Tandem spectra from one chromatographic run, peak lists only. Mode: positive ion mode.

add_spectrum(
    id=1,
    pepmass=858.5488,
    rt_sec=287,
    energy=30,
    mz=[184.0731],
    intensity=[100]
)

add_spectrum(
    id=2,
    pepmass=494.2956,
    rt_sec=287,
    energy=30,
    mz=[77.3110,81.2839,93.2095,93.7249,100.7336,223.8565],
    intensity=[84,88,95,99,100,91]
)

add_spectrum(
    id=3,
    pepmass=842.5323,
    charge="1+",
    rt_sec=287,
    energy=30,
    mz=[184.0732],
    intensity=[100]
)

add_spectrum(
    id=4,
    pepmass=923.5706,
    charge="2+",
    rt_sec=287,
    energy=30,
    mz=[166.1586,202.1072,216.1227,284.1854,285.1812,298.2010,391.7436,485.2857,499.3009,533.3325,581.3791,674.9200,675.4231,923.5721,982.5850,1265.7609,1548.9392,1549.9454],
    intensity=[16,24,100,10,17,25,18,13,19,11,9,9,9,50,9,10,13,14]
)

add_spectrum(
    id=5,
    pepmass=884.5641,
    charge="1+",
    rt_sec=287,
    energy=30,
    mz=[184.0732],
    intensity=[100]
)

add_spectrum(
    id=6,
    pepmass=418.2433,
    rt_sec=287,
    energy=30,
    mz=[59.0604,88.1119,216.8884,277.7867,297.0721,306.1295],
    intensity=[56,100,53,52,56,57]
)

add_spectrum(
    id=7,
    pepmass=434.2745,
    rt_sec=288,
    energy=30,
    mz=[74.0962,88.1119,97.0645,137.1312,228.9905],
    intensity=[54,100,46,40,47]
)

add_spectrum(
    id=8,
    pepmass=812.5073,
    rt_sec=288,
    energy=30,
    mz=[184.0731],
    intensity=[100]
)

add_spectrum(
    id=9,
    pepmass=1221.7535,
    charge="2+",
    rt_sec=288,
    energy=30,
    mz=[184.1700,202.1082,216.1224,285.1807,298.2023,367.2610,385.2728,469.0869,485.2893,643.3350,650.4349,658.5883,1071.1647,1221.7567,1478.8513,1976.1544,2259.3953],
    intensity=[29,11,35,24,8,7,8,5,6,7,9,7,10,100,8,8,9]
)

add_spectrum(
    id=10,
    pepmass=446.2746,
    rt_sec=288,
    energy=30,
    mz=[88.1122,102.1276,180.2732],
    intensity=[100,47,40]
)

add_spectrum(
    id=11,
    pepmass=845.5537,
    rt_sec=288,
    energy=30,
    mz=[184.0731,185.0765],
    intensity=[100,12]
)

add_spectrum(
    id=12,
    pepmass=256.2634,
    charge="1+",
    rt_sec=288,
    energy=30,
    mz=[52.0341,69.9567,194.0116,256.2632],
    intensity=[14,14,14,100]
)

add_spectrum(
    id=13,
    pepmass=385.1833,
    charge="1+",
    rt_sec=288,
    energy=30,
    mz=[68.9836,97.0645,123.0412,162.8998],
    intensity=[50,64,100,57]
)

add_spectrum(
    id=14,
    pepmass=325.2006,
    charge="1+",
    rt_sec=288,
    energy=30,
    mz=[52.1898,123.0804,222.9055],
    intensity=[88,100,91]
)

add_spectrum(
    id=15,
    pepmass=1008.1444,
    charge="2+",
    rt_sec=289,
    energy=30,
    mz=[166.1588,184.1693,202.1072,216.1227,284.1853,285.1809,298.2009,367.2592,385.2695,485.2851,499.3010,568.3615,801.0344,858.0502,901.0855,901.5850,1008.1453,1719.0859],
    intensity=[29,60,24,47,11,30,23,13,13,12,13,11,10,11,10,13,100,11]
)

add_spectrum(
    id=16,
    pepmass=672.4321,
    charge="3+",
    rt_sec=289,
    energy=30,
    mz=[184.1697,202.1078,216.1226,284.1853,284.6841,285.1827,325.7217,426.2717,476.3164,476.8183,485.2868,533.3326,534.3518,601.0533,601.3927,672.4326,868.5444,982.5828],
    intensity=[21,29,42,15,22,21,34,19,31,19,16,17,14,21,26,100,18,15]
)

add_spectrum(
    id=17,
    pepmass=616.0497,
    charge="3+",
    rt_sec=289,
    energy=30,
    mz=[202.1074,216.1229,284.1858,284.6838,285.1823,325.7227,391.7433,392.2432,477.6438,485.2856,533.3330,544.6767,545.0113,545.3473,616.0506,699.4069,774.9739,982.5882],
    intensity=[45,100,27,29,21,17,46,20,16,28,25,35,44,16,62,28,19,18]
)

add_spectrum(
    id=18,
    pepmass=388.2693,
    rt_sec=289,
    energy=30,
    mz=[59.0603,66.1929,88.1119,165.3397,171.6396,186.8644],
    intensity=[26,22,100,20,19,23]
)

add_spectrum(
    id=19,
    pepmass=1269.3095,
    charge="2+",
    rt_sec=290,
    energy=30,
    mz=[202.1065,216.1230,285.1819,298.2021,341.2443,367.2582,423.3217,499.3047,706.5118,768.4590,920.1068,1334.8046,1804.9514],
    intensity=[86,86,82,100,72,59,71,35,45,40,47,47,47]
)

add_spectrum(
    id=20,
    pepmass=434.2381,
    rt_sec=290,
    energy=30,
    mz=[59.0604,74.0973,88.1117,97.0646,149.0238],
    intensity=[91,51,100,63,53]
)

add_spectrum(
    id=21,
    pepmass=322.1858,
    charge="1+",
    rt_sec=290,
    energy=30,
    mz=[57.0333,75.4512,81.9237,103.2440,122.1737,123.6520,156.6108,212.8137],
    intensity=[99,83,72,82,77,100,77,79]
)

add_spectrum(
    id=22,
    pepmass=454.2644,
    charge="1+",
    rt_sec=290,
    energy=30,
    mz=[59.0602,295.8360,303.9816,426.0980],
    intensity=[100,54,52,52]
)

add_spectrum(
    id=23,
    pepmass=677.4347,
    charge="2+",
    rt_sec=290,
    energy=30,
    mz=[166.1587,184.1697,202.1068,284.1860,325.7234,367.2592,476.3175,476.8205,508.3478,567.3649,608.9019,658.9452,659.4468,659.9475,677.4331,850.5432,1151.7319,1152.7334],
    intensity=[22,14,10,7,7,12,13,8,11,6,6,100,72,29,12,6,24,14]
)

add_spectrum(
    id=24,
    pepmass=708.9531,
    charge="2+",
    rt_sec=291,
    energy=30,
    mz=[166.1586,184.0732,202.1073,284.1861,285.1812,325.7216,426.2715,485.2860,526.3262,567.3644,567.8657,568.3632,667.9142,668.4171,708.9531,768.4598,1051.6213,1052.6525],
    intensity=[9,13,43,11,17,10,8,9,11,22,18,6,61,33,100,8,7,6]
)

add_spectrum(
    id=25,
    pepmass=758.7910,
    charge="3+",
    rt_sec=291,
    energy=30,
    mz=[166.1588,184.0732,185.0762,202.1075,216.1226,217.1264,284.6833,285.1803,298.2010,463.7615,617.4753,687.0859,687.4226,688.0980,740.5193,758.7946,768.4641,989.0844],
    intensity=[6,100,7,11,30,6,4,7,5,5,9,8,5,5,5,20,4,8]
)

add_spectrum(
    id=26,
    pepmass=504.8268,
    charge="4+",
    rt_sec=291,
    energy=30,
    mz=[235.8038,375.7397,613.5944],
    intensity=[100,80,99]
)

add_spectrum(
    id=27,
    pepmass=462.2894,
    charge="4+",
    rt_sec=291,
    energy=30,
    mz=[155.7368,202.1081,216.1228,409.0062,522.8591,812.8185,1375.9264],
    intensity=[68,80,94,100,69,69,84]
)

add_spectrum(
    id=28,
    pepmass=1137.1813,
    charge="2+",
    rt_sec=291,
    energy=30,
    mz=[166.1591,202.1082,216.1228,217.1265,284.1855,285.1816,298.2001,367.2603,485.2832,499.3044,581.3801,1030.1163,1030.6239,1031.1261,1137.1882,1138.6866,1977.1956,1978.1620],
    intensity=[36,26,100,12,13,31,45,16,14,15,13,14,19,18,70,20,17,13]
)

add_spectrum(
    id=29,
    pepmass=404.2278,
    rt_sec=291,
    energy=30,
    mz=[59.0603,88.1119,97.1010,99.0438,115.0752,207.9805],
    intensity=[70,100,40,42,43,43]
)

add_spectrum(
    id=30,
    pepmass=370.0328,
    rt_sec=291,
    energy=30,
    mz=[50.6106,54.3677,59.2422,79.3318,88.1119,349.6814],
    intensity=[55,55,61,61,100,61]
)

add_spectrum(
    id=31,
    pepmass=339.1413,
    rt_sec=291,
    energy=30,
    mz=[123.0802,209.0782,301.8363,339.1428],
    intensity=[39,81,36,100]
)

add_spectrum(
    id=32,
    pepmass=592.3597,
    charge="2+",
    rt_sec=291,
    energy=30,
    mz=[123.1162,166.1586,202.1072,216.1228,284.1851,366.7629,367.2615,432.7835,467.3109,485.2867,499.2995,567.3669,574.3716,574.8733,592.3683,850.5454,982.5859,983.5989],
    intensity=[25,25,16,62,11,11,14,11,18,16,8,10,100,56,11,14,39,18]
)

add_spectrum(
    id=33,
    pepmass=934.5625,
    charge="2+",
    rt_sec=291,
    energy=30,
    mz=[166.1595,184.0725,206.9555,216.1245,298.2008,332.9092,374.3707,574.3766,581.3862,869.0513,1176.0593,1571.9055],
    intensity=[66,86,15,18,100,16,21,19,25,17,21,29]
)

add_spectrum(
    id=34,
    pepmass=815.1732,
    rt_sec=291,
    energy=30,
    mz=[86.0963,184.0732,185.0770,202.1070],
    intensity=[5,100,7,4]
)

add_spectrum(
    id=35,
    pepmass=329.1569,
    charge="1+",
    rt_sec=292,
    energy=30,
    mz=[87.9674,89.9241,149.8282,181.0838,183.0631,197.0789,255.1192,329.1559],
    intensity=[54,48,51,56,46,65,80,100]
)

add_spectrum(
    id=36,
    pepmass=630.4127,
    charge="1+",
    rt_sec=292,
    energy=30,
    mz=[85.0282,123.0808,129.0549,133.0863,147.0805,150.9220,165.0915,176.0008,239.1279,292.2412,319.0926,392.2908,592.9363],
    intensity=[39,35,61,28,27,23,100,26,78,27,25,27,25]
)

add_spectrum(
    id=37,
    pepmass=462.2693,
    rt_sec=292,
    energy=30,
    mz=[59.0602,88.1119,99.0435,111.0809,270.7756,273.2106,446.8607],
    intensity=[56,100,43,50,37,38,36]
)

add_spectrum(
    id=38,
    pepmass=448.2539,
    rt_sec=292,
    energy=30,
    mz=[59.0601,71.0850,88.1119,99.0433,123.1172,174.9609,184.0755,212.0021,385.7437],
    intensity=[48,27,100,34,30,25,39,28,31]
)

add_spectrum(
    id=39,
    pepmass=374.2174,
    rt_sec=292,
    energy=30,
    mz=[59.0603,74.0287,94.1256,95.0499,113.0600,133.0294,214.2733],
    intensity=[100,52,44,52,80,52,49]
)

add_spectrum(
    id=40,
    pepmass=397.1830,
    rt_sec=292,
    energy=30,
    mz=[59.0602,68.0814,88.8921,111.1169,209.0779,392.3665,397.1806],
    intensity=[76,58,50,70,100,66,61]
)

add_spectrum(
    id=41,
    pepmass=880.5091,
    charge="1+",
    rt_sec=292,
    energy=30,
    mz=[146.9822,184.0730,185.0765,239.8620,273.0492,307.2427,487.3412,611.3281,679.4363,697.4553,821.4602],
    intensity=[21,100,6,4,9,5,7,6,8,19,10]
)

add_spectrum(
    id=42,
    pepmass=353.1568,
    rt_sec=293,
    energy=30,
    mz=[121.0642,265.1409,271.1711,299.1233,353.1553],
    intensity=[26,67,25,24,100]
)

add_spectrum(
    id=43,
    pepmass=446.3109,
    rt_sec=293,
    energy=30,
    mz=[50.7950,53.6366,55.1340,59.0604,88.1116,102.1280,238.4582],
    intensity=[38,42,36,100,93,45,42]
)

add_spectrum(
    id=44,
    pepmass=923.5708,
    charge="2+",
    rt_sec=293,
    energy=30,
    mz=[166.1595,184.0736,202.1068,216.1228,284.1857,284.6835,285.1813,298.2018,391.7445,485.2863,499.2977,533.3360,574.3743,581.3778,816.5086,817.0045,923.5695,1549.9407],
    intensity=[28,30,38,100,24,25,46,62,28,25,33,26,22,23,22,37,99,22]
)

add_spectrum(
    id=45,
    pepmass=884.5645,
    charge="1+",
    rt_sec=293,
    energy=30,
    mz=[146.9819,184.0731,655.4323,701.4740],
    intensity=[4,100,5,7]
)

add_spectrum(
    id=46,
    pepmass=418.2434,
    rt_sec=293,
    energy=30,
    mz=[59.0603,88.1119,97.0636,133.0762,214.0396,312.6713],
    intensity=[79,100,49,97,53,51]
)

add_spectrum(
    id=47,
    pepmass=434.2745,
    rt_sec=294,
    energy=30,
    mz=[50.9440,59.0604,63.9895,88.1118,115.0255],
    intensity=[39,43,43,100,40]
)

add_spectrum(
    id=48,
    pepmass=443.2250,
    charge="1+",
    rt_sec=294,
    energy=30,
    mz=[59.0604,64.0399,123.0417,251.2561,255.1201,384.2112,405.1741],
    intensity=[100,32,38,32,32,32,30]
)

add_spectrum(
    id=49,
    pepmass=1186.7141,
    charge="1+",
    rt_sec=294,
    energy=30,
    mz=[166.1586,167.1624,202.1076,216.1223,217.1266,285.1808,298.2008,367.2608,368.2630,522.5432,581.3864,1147.7372,1148.7388,1149.7354,1150.7485,1186.7256],
    intensity=[53,17,7,25,7,8,10,14,11,5,6,8,100,13,35,16]
)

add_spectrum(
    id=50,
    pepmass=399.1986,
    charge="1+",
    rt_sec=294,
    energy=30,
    mz=[59.0603,64.0385,71.9386,121.1000,123.0414,134.1784,381.3171,399.2027],
    intensity=[100,58,55,64,68,55,59,84]
)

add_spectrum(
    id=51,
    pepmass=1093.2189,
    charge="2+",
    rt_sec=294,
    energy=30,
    mz=[184.1695,271.1435,351.8486,362.4720,491.2601,801.5406,976.9264,1093.2145],
    intensity=[37,14,14,14,14,16,13,100]
)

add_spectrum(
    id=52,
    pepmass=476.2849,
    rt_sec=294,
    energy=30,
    mz=[59.0605,61.4009,88.1119,91.5587,153.3910,159.7637,223.3674,350.0814],
    intensity=[55,40,100,50,44,52,44,48]
)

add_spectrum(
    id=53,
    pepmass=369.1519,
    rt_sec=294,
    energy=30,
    mz=[86.1187,148.1641,185.8319,209.0786,324.9739],
    intensity=[36,47,40,100,34]
)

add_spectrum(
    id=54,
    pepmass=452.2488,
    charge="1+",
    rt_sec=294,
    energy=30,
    mz=[57.0695,88.1115,89.0594,133.0859,419.3406,421.7539],
    intensity=[80,65,100,85,67,62]
)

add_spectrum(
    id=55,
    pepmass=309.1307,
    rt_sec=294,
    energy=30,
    mz=[100.9399,139.1464,309.1310],
    intensity=[36,30,100]
)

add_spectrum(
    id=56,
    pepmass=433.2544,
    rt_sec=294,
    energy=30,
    mz=[57.9189,59.0603,60.0713,83.0853,139.8350,159.0654,358.7321],
    intensity=[29,100,30,36,31,59,28]
)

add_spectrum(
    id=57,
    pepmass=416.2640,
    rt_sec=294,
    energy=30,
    mz=[59.0603,82.8958,88.1120,95.0859,177.1642,409.9711],
    intensity=[63,47,100,51,52,50]
)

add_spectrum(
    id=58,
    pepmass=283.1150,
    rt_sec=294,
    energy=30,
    mz=[77.9308,237.9209,283.1173],
    intensity=[61,67,100]
)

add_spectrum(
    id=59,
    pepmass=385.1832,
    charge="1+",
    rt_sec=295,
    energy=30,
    mz=[65.0929,91.0057,97.0649,123.0414,184.0729,296.0291],
    intensity=[45,55,63,100,68,56]
)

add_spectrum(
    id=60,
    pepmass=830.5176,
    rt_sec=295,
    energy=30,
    mz=[184.0732],
    intensity=[100]
)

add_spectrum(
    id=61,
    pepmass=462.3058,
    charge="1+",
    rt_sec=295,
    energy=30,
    mz=[59.0603,88.1120,123.0806,124.0826,145.1461,153.1536,158.9710,201.1542,332.7606],
    intensity=[78,100,72,38,41,41,35,40,44]
)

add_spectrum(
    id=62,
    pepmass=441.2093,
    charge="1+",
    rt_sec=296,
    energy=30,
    mz=[53.0050,54.6816,61.5481,75.8246,112.7339,123.0427,123.0805,150.7732,239.5420],
    intensity=[85,82,83,78,71,100,94,71,77]
)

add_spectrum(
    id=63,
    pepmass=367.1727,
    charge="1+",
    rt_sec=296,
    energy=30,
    mz=[51.8136,82.4845,233.3816,307.8503,367.1748],
    intensity=[33,37,46,37,100]
)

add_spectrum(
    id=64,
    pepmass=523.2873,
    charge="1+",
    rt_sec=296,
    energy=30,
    mz=[59.0602,68.0867,104.1069,120.0574,122.0543,216.2639,486.3184,487.3119,488.3179],
    intensity=[48,30,57,46,100,32,62,42,66]
)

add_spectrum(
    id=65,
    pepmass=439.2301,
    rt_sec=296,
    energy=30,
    mz=[59.0603,89.0595,199.9990,239.1480,343.1549,436.9379],
    intensity=[100,62,43,55,42,40]
)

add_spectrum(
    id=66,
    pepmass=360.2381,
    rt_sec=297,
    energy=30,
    mz=[88.1119,198.1199,199.9785,247.7465],
    intensity=[100,50,50,54]
)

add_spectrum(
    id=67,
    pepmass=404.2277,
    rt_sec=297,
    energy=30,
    mz=[52.8306,59.0602,62.1427,73.8289,85.7837,88.1121,99.6702,138.7351],
    intensity=[30,44,31,39,29,100,30,32]
)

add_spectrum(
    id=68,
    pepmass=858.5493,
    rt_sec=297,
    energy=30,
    mz=[184.0731,675.4559],
    intensity=[100,6]
)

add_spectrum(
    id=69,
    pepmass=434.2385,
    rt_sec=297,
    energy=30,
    mz=[59.0601,74.0962,88.1121,99.0438,123.0818,147.9786,219.1626,396.3528],
    intensity=[88,80,100,66,77,61,76,79]
)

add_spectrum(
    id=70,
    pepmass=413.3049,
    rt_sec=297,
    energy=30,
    mz=[59.0603,171.0053,189.0164,301.1411,345.2520,374.0742],
    intensity=[13,21,26,100,6,6]
)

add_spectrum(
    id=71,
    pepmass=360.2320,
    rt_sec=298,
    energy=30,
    mz=[88.1118,97.0647,109.1013,234.1766,301.3418,360.2319],
    intensity=[6,3,2,2,2,100]
)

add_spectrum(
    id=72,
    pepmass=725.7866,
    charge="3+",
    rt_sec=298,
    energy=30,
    mz=[184.0737,202.1079,216.1227,260.1482,285.1815,298.1998,325.7213,366.9727,586.7153,654.0811,654.4151,725.7853,938.5757,1507.4562],
    intensity=[42,27,100,16,17,23,14,14,14,21,34,87,18,14]
)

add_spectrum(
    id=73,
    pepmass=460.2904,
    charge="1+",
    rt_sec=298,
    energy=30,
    mz=[59.0604,88.1121,119.0851,370.6926],
    intensity=[48,100,80,32]
)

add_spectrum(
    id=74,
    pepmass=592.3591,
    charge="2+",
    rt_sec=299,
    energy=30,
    mz=[123.1169,196.7895,207.2498,209.8672,258.1704,291.7764,539.9590,636.2386,1143.4626],
    intensity=[95,82,87,87,90,79,92,100,87]
)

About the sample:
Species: Caenorhabditis elegans
Instrument: Thermo Orbitrap ID-X Tribrid
Genotype: wild type
Material: whole worms (day 1 adults)
Method: positive mode lipidomics, C18
Medium: NGM plates with OP50, 51 mM NaCl
Time: day 1 adult
Run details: sample source: C.Elegans tissue
Data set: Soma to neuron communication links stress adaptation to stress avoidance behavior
